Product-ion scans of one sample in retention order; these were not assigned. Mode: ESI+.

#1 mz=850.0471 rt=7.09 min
850.039(10)
809.007(23)
807.998(100)
762.740(8)
693.102(6)
687.474(7)
675.978(11)
566.484(8)
248.921(8)
245.943(7)
210.911(7)
197.163(6)
181.994(6)
150.966(6)

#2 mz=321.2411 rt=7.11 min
321.241(100)
319.224(59)
318.066(23)
303.241(15)
262.116(12)
234.072(15)
233.075(12)
228.947(12)
203.037(13)
177.125(12)
139.075(13)
105.070(17)
100.992(13)
81.075(12)

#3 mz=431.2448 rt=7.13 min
431.248(100)
423.262(16)
411.163(17)
359.976(20)
323.128(19)
314.338(22)
281.865(18)
239.995(17)
233.903(16)
226.111(16)
204.930(20)
186.061(18)
143.012(58)
139.009(16)

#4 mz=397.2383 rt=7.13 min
397.239(80)
395.234(19)
380.310(28)
379.310(100)
373.950(16)
371.071(15)
367.003(14)
323.135(14)
291.107(13)
200.050(15)
179.024(16)
171.069(13)
129.034(13)
121.836(22)

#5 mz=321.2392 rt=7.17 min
321.238(100)
319.236(16)
319.172(15)
303.070(14)
262.953(11)
243.133(11)
231.902(10)
227.065(10)
221.082(15)
211.214(12)
205.079(15)
169.101(14)
144.053(12)
109.063(10)

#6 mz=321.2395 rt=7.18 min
321.239(100)
319.224(31)
273.089(20)
250.119(12)
237.188(9)
204.086(12)
181.054(10)
168.026(12)
163.976(11)
157.036(11)
144.013(11)
141.023(9)
140.039(10)
133.099(9)

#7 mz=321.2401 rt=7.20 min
321.237(100)
319.223(46)
313.890(7)
308.174(12)
268.827(8)
252.021(7)
236.794(7)
226.111(13)
211.009(9)
207.061(15)
176.005(7)
155.951(9)
149.098(7)
77.005(7)

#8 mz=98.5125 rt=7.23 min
96.010(100)
94.031(4)
91.992(9)
90.945(11)
88.027(7)
87.004(51)
86.009(6)
85.066(6)
79.985(4)
79.023(9)
78.000(14)

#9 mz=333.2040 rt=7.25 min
333.203(100)
317.174(11)
312.125(9)
261.067(10)
226.046(10)
225.050(13)
223.065(19)
207.102(9)
207.033(11)
205.022(9)
169.071(10)
156.034(10)
144.065(9)
133.109(9)

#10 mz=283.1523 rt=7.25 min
283.150(100)
265.220(21)
263.248(20)
261.857(19)
243.151(18)
181.084(25)
169.160(25)
135.120(24)
120.094(21)
115.073(26)
111.082(24)
99.046(18)
93.073(23)
81.068(20)

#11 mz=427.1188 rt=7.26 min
427.118(100)
425.188(12)
411.134(17)
394.893(14)
335.223(12)
333.077(32)
312.097(11)
302.762(18)
197.088(12)
191.087(12)
163.111(14)
154.989(12)
124.011(12)
121.029(54)

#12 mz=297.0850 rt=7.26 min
295.233(65)
282.055(82)
280.232(71)
279.241(100)
267.001(74)
265.136(51)
237.113(68)
169.036(45)
163.072(46)
133.099(49)
117.071(64)
109.103(77)
104.008(45)
99.082(47)

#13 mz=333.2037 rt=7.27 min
333.203(100)
276.152(7)
270.205(7)
223.061(13)
221.075(7)
204.053(7)
196.000(10)
178.082(7)
156.895(6)
149.061(8)
131.085(8)
109.105(6)
107.009(7)
77.007(8)

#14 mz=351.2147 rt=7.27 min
351.212(100)
328.119(23)
316.132(20)
279.144(29)
270.092(17)
241.141(18)
235.093(25)
230.142(19)
222.051(17)
209.110(17)
199.132(16)
182.963(19)
139.008(16)
110.105(19)

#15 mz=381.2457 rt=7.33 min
381.242(100)
369.194(11)
336.963(9)
336.133(8)
305.217(7)
301.939(13)
299.057(7)
264.075(10)
255.124(9)
229.000(8)
175.061(7)
133.067(9)
95.086(16)
91.055(7)

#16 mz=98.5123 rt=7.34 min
96.008(100)
88.005(13)
87.004(91)
86.002(4)
77.998(24)

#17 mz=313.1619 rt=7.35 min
313.164(82)
299.063(18)
283.155(14)
283.032(15)
251.229(9)
245.068(10)
225.043(100)
223.089(10)
223.062(63)
207.031(20)
159.125(10)
129.066(9)
85.101(9)
78.025(10)

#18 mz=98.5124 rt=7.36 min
97.010(15)
96.909(8)
96.010(100)
95.015(11)
88.016(8)
88.002(11)
87.005(36)
78.104(5)

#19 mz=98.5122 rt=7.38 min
97.012(18)
96.009(100)
88.024(17)
88.004(6)
87.031(6)
87.005(53)
86.008(12)
79.016(13)
77.001(7)

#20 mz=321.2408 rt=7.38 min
321.243(100)
319.224(40)
311.157(6)
296.053(6)
294.127(6)
261.926(7)
249.145(6)
230.051(5)
208.113(7)
207.061(5)
205.194(6)
190.200(5)
123.042(5)
83.086(6)

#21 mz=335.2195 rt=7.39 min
333.204(100)
333.161(16)
332.224(16)
295.195(18)
266.027(14)
246.962(17)
243.055(14)
228.015(17)
211.964(15)
178.095(16)
165.088(26)
151.136(15)
142.002(22)
85.063(17)

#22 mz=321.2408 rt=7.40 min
321.241(100)
319.229(38)
308.160(5)
303.074(6)
294.050(4)
283.198(4)
212.929(5)
172.994(4)
171.977(5)
170.994(4)
167.102(5)
139.072(5)
136.051(5)
121.028(4)

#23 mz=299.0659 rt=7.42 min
299.063(100)
284.034(11)
283.033(11)
282.052(25)
281.053(23)
280.241(11)
279.225(11)
266.998(27)
266.018(11)
265.020(21)
248.983(19)
209.010(9)
192.997(8)
138.103(8)

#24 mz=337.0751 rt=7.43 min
337.075(100)
335.221(22)
291.200(4)
278.860(4)
249.183(8)
223.033(5)
202.114(6)
179.105(5)
177.091(4)
171.144(7)
166.933(4)
157.017(7)
144.999(6)
109.099(4)

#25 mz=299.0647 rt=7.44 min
299.062(100)
297.233(13)
284.037(9)
283.027(15)
282.046(13)
281.052(17)
279.236(14)
268.996(9)
267.998(9)
267.004(14)
265.023(13)
248.992(11)
226.044(8)
209.011(10)

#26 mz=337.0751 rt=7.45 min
337.075(100)
330.132(5)
300.071(8)
297.194(6)
277.185(7)
242.087(6)
209.075(6)
195.127(6)
183.024(8)
178.082(5)
165.093(6)
151.025(7)
114.951(6)
81.070(5)

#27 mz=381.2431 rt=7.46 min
345.223(86)
342.120(90)
333.686(78)
319.201(78)
253.117(75)
223.102(94)
217.129(86)
213.019(78)
210.962(75)
210.127(75)
187.009(86)
173.020(100)
162.918(86)
129.050(80)

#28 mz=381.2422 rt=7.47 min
381.241(100)
356.124(12)
335.913(22)
332.670(19)
316.164(13)
310.916(23)
288.020(12)
254.962(13)
225.074(12)
192.889(13)
176.031(15)
175.027(20)
172.963(12)
169.007(15)

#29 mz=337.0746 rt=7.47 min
337.073(100)
335.226(64)
321.245(24)
317.127(14)
291.189(17)
251.969(17)
248.958(14)
182.050(17)
168.865(14)
155.092(19)
151.076(17)
135.075(14)
126.050(13)
94.075(15)

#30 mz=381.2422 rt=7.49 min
381.243(100)
308.101(8)
298.044(9)
278.932(8)
277.164(16)
273.140(8)
212.134(14)
179.066(8)
154.019(11)
145.049(8)
113.034(11)
109.103(9)
97.064(13)
82.074(8)

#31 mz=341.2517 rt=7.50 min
341.248(100)
339.249(23)
339.079(18)
325.259(36)
323.236(26)
303.106(19)
269.135(23)
211.208(19)
143.054(31)
123.119(33)
109.103(31)
107.091(18)
95.088(22)
81.070(33)

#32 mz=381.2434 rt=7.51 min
381.245(100)
342.988(8)
335.675(11)
333.011(9)
315.117(8)
307.166(8)
266.122(8)
253.040(8)
226.993(8)
147.037(7)
141.026(7)
136.075(7)
133.965(7)
97.066(10)

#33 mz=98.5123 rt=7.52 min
97.010(6)
96.010(67)
94.027(7)
90.949(8)
88.025(11)
88.011(14)
87.005(100)
79.019(7)
79.000(7)
77.999(7)

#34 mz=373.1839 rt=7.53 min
373.180(100)
355.227(27)
332.297(23)
331.828(18)
331.303(32)
325.878(18)
311.192(32)
311.021(17)
265.216(41)
191.036(18)
187.091(20)
169.159(18)
107.084(20)
81.069(31)

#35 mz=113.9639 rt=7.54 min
113.964(100)
108.014(9)
103.006(10)
100.946(17)
99.024(7)
99.008(9)
95.047(5)
90.947(13)
90.022(15)
90.001(9)
85.946(7)
82.018(8)

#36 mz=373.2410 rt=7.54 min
341.252(44)
331.306(100)
281.249(53)
279.230(76)
273.189(39)
187.113(44)
187.070(45)
183.176(37)
159.061(39)
145.104(43)
125.095(40)
111.051(41)
95.086(53)
81.033(50)

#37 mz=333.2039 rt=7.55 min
333.205(100)
273.127(21)
260.938(16)
246.077(15)
238.979(16)
224.079(19)
205.040(16)
194.204(15)
169.066(16)
117.072(15)
108.048(20)
101.065(17)
94.983(15)
84.081(16)

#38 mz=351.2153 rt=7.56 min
351.214(100)
343.810(21)
269.163(20)
267.252(21)
252.087(24)
196.066(24)
181.081(20)
172.997(26)
165.057(44)
135.952(18)
133.063(20)
125.019(22)
122.047(20)
99.989(22)

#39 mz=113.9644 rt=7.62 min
113.964(100)
101.026(11)
100.007(9)
99.028(3)
90.955(13)

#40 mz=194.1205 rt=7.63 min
194.117(100)
184.122(12)
176.108(12)
174.035(10)
170.973(17)
164.098(12)
153.950(10)
153.022(11)
151.981(12)
137.062(17)
135.046(34)
121.088(11)
116.987(10)
116.003(15)

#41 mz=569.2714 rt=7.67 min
569.273(100)
567.267(11)
566.333(4)
511.078(2)
471.216(2)
435.174(2)
429.998(2)
362.435(2)
349.195(2)
311.114(3)
295.190(3)
246.164(2)
210.994(2)
193.936(2)

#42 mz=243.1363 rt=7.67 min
243.136(100)
231.084(4)
215.062(5)
212.139(5)
211.166(4)
208.938(8)
205.001(7)
199.105(5)
199.019(7)
194.121(6)
147.057(6)
139.985(5)
139.006(8)
98.973(5)

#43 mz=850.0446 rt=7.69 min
850.046(23)
808.994(7)
807.998(100)
675.988(14)
655.977(7)
650.540(8)
650.046(7)
495.012(7)
493.962(9)
391.933(7)
279.838(7)
266.061(8)
243.936(6)
104.096(6)

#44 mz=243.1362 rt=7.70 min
243.138(100)
221.997(6)
219.133(11)
217.980(7)
212.008(6)
203.136(6)
203.024(10)
193.039(8)
193.026(7)
191.186(6)
185.988(6)
162.007(6)
159.965(6)
119.960(6)

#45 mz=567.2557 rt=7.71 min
567.258(100)
563.828(3)
550.718(3)
539.267(5)
539.256(5)
509.173(4)
499.945(3)
406.317(3)
292.117(3)
184.970(3)
168.043(3)
148.027(3)
136.062(3)
132.079(3)

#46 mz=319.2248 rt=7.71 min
319.224(100)
317.205(17)
295.122(7)
273.081(6)
222.168(8)
220.008(7)
204.005(10)
201.079(11)
200.085(7)
189.048(8)
187.000(6)
186.015(9)
149.096(6)
121.100(7)

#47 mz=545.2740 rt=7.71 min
524.237(6)
516.019(7)
507.497(13)
498.496(6)
261.147(16)
220.132(7)
218.126(14)
217.124(100)
207.003(7)
177.056(42)
162.062(9)
161.057(13)
147.054(9)
137.059(9)

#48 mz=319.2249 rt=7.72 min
319.223(100)
317.716(10)
317.215(7)
310.682(8)
294.873(7)
262.030(10)
238.849(9)
231.051(7)
173.069(8)
167.114(8)
159.039(7)
134.964(9)
123.115(7)
99.078(8)

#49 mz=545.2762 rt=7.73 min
508.000(9)
507.506(14)
500.700(9)
493.160(10)
250.986(8)
223.102(8)
221.084(12)
218.128(24)
217.126(100)
197.058(10)
178.058(26)
177.055(30)
161.062(32)
133.971(12)

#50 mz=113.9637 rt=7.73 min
113.964(100)
103.942(15)
90.945(5)
79.000(10)

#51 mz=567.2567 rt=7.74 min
567.252(100)
565.249(12)
544.063(13)
539.261(13)
534.504(10)
493.004(9)
423.005(9)
338.918(11)
297.074(9)
295.108(10)
225.123(9)
219.036(11)
169.985(10)
118.002(9)

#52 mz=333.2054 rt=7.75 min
333.209(100)
331.303(15)
312.241(13)
299.359(16)
282.026(12)
220.012(15)
217.107(11)
174.958(11)
165.051(10)
163.151(9)
155.149(9)
143.997(13)
141.888(9)
117.075(13)

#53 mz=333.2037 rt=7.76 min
333.207(100)
327.030(18)
301.064(12)
285.174(12)
282.904(12)
232.050(12)
192.978(11)
179.037(13)
169.099(13)
111.117(12)
97.012(12)
95.085(14)
93.069(19)
83.087(12)

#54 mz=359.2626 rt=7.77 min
359.266(43)
343.257(30)
341.255(100)
339.239(36)
331.211(30)
325.255(27)
323.236(32)
313.992(23)
303.989(23)
267.271(36)
257.131(22)
247.091(25)
95.086(31)
77.005(31)

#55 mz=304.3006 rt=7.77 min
304.303(100)
284.308(8)
282.707(8)
223.132(9)
219.145(7)
214.047(11)
213.230(6)
212.238(19)
211.026(8)
194.906(7)
176.938(7)
166.999(7)
95.086(7)
91.057(10)

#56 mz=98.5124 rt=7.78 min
97.008(13)
96.010(100)
88.024(21)
87.003(84)
80.973(6)
77.995(10)

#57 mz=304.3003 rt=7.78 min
304.303(100)
291.986(9)
274.172(10)
268.222(7)
257.064(7)
239.088(8)
239.016(8)
212.237(31)
207.020(6)
198.169(6)
172.952(10)
171.015(6)
95.086(6)
91.055(15)

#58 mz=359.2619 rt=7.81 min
342.255(26)
341.252(100)
323.243(82)
321.936(14)
287.144(14)
267.169(14)
218.134(14)
197.186(14)
143.052(18)
141.047(13)
137.059(17)
121.099(18)
95.087(21)
81.071(18)

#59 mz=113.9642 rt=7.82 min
113.964(100)
107.011(12)
90.948(18)

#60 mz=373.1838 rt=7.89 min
373.180(100)
371.171(14)
343.193(12)
331.297(15)
313.287(14)
297.109(13)
281.249(13)
211.107(16)
160.014(13)
145.113(12)
142.077(12)
127.075(13)
95.090(12)
95.017(15)

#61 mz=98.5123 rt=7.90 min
97.009(31)
96.009(100)
90.004(9)
88.004(9)
87.120(4)
87.004(71)
79.019(6)
78.999(7)
74.976(6)

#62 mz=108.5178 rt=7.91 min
105.039(16)
102.085(4)
98.020(9)
96.010(100)
90.903(7)
88.003(11)
87.004(78)
86.007(20)

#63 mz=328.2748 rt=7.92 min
328.279(33)
311.164(22)
307.205(21)
299.169(21)
297.168(100)
296.853(24)
251.203(21)
219.088(25)
218.035(25)
179.009(21)
99.047(33)
95.016(90)
78.005(30)
77.005(89)

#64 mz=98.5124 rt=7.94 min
96.010(100)
91.114(15)
87.988(16)
87.005(75)
82.998(18)

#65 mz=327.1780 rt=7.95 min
327.179(100)
297.169(37)
289.011(13)
285.028(17)
251.214(15)
231.180(12)
185.022(14)
163.088(14)
153.069(13)
151.013(13)
147.085(18)
113.030(12)
109.103(13)
95.017(20)

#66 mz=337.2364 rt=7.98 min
337.240(100)
319.227(30)
268.085(21)
251.166(27)
249.182(67)
235.168(31)
231.151(20)
209.113(33)
195.100(23)
181.086(19)
149.055(35)
137.102(20)
137.059(19)
125.021(61)

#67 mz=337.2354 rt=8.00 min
337.238(100)
319.234(25)
263.165(13)
249.184(58)
249.154(14)
237.146(19)
235.169(16)
235.132(21)
220.138(14)
207.096(21)
193.121(22)
179.104(15)
168.981(13)
125.021(36)

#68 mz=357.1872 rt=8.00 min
357.186(100)
341.253(11)
341.200(6)
324.733(6)
298.171(7)
297.173(13)
283.689(6)
173.066(7)
169.169(7)
149.133(8)
133.035(8)
123.117(6)
95.017(6)
77.005(8)

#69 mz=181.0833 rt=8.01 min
181.083(100)
163.108(16)
159.978(18)
158.972(13)
145.052(13)
139.932(20)
132.968(12)
123.042(46)
113.963(9)
111.971(10)
110.955(17)
97.966(13)
87.083(22)
83.086(15)

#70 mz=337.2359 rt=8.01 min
337.235(100)
335.220(26)
335.189(16)
319.228(14)
301.172(15)
263.162(15)
251.162(21)
249.184(49)
249.150(17)
246.130(15)
233.801(13)
221.115(19)
207.134(13)
195.100(12)

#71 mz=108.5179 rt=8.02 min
105.041(36)
98.012(38)
96.011(59)
90.905(36)
87.001(22)
86.009(73)
82.997(53)
81.998(32)
77.998(100)

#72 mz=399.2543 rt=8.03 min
399.256(94)
397.323(100)
397.242(18)
381.323(15)
379.318(36)
377.009(32)
367.791(18)
367.007(14)
323.076(16)
299.171(18)
287.160(15)
242.152(22)
213.094(21)
143.012(37)

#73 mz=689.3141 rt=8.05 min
689.321(100)
564.598(17)
445.218(28)
423.167(20)
378.940(19)
334.047(19)
309.360(16)
283.172(18)
232.145(19)
225.121(24)
207.066(18)
175.009(17)
146.097(16)
139.041(17)

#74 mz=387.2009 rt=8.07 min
387.201(100)
355.094(11)
334.956(10)
332.025(9)
300.065(8)
299.062(21)
297.175(17)
248.997(8)
246.110(7)
225.045(32)
224.063(21)
223.066(38)
207.033(13)
109.100(8)

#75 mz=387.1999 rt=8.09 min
387.202(100)
385.282(9)
378.269(10)
371.206(8)
299.063(18)
297.162(18)
242.833(8)
233.053(7)
229.020(7)
225.044(25)
223.061(29)
207.033(14)
167.056(19)
115.076(7)

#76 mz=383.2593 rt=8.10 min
381.245(100)
367.276(26)
335.187(20)
334.182(21)
317.168(31)
284.892(21)
240.987(25)
228.905(17)
223.100(25)
211.002(18)
205.017(17)
186.148(19)
169.049(20)
85.099(18)

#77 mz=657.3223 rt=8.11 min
657.327(100)
628.142(17)
624.344(24)
609.313(20)
472.239(16)
426.014(17)
404.092(18)
391.210(18)
389.192(19)
345.160(22)
339.004(20)
305.075(16)
186.051(19)
102.067(18)

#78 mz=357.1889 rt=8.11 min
357.189(100)
341.265(10)
327.181(30)
323.250(15)
297.160(4)
267.277(7)
229.005(5)
220.021(4)
185.156(5)
165.165(5)
125.133(5)
95.084(4)
89.041(4)
77.005(6)

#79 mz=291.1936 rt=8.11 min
291.190(100)
274.983(14)
240.090(15)
226.041(13)
207.039(15)
205.261(16)
186.918(14)
171.116(12)
171.037(12)
170.052(22)
163.076(11)
149.039(15)
145.019(11)
89.971(12)

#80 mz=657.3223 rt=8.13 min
657.332(100)
655.261(16)
640.317(29)
637.299(18)
475.133(16)
462.735(16)
431.207(22)
425.195(16)
405.205(22)
300.991(13)
300.099(14)
279.128(13)
139.014(13)
124.083(14)

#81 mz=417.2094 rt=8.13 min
417.208(100)
387.201(21)
331.225(12)
327.183(24)
305.101(12)
298.174(12)
276.073(14)
261.976(14)
253.938(15)
234.042(15)
185.056(24)
124.119(15)
112.069(14)
95.086(12)

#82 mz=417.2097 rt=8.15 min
417.208(100)
386.841(12)
357.187(30)
353.989(8)
335.174(11)
297.161(9)
251.952(12)
235.074(9)
223.871(10)
215.051(11)
162.104(9)
143.012(19)
140.088(9)
132.990(11)

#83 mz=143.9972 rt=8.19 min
143.995(14)
140.002(24)
131.072(19)
122.016(5)
121.966(65)
116.974(14)
115.969(22)
113.962(22)
102.973(17)
87.026(15)
84.959(100)
77.004(14)

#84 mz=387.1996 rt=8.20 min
387.200(100)
371.105(4)
357.192(9)
327.179(16)
297.094(4)
281.053(4)
226.045(6)
225.043(17)
223.062(16)
185.162(4)
167.056(10)
157.032(4)
149.047(5)
113.061(4)

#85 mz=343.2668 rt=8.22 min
343.262(41)
341.255(100)
327.266(43)
325.953(22)
133.030(26)
114.952(32)
111.027(35)
109.103(36)
97.104(28)
95.084(61)
85.100(26)
83.088(22)
81.069(36)
77.005(57)

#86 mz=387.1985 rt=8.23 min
387.200(100)
357.185(5)
332.083(1)
328.191(2)
327.179(12)
300.064(2)
299.062(3)
297.096(2)
226.098(1)
225.043(8)
223.063(8)
207.028(1)
185.154(2)
167.057(2)

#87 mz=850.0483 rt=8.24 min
846.525(27)
809.017(14)
807.998(100)
643.459(10)
487.206(10)
447.955(8)
391.881(10)
313.784(9)
247.930(9)
245.938(14)
194.952(9)
189.988(9)
151.989(9)
98.021(8)

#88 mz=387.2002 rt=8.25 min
387.199(100)
385.266(4)
366.154(4)
357.191(12)
328.177(5)
327.179(29)
299.061(7)
228.984(5)
226.038(4)
225.042(14)
223.065(31)
219.129(4)
167.058(8)
150.060(4)

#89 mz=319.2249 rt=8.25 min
319.224(100)
317.210(17)
301.212(14)
279.130(8)
275.185(9)
273.217(9)
243.112(12)
224.935(8)
223.041(9)
219.134(10)
207.012(8)
201.073(8)
194.131(10)
138.002(8)

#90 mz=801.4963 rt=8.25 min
801.497(100)
534.300(6)
408.174(5)
366.132(5)
363.989(6)
349.123(5)
311.155(6)
264.025(6)
213.011(5)
184.073(29)
133.088(8)
125.001(6)
124.079(5)
89.061(9)

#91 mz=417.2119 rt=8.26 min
417.211(100)
405.275(5)
387.217(5)
329.189(8)
328.302(6)
328.170(7)
327.179(26)
287.130(5)
245.061(7)
231.120(6)
217.052(7)
194.954(6)
166.125(6)
99.083(5)

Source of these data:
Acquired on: maXis 4G
Run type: blank
Study: Nobel twin study blood plasma
Keywords: blood, serum, twins, NAFLD, Cirrhosis
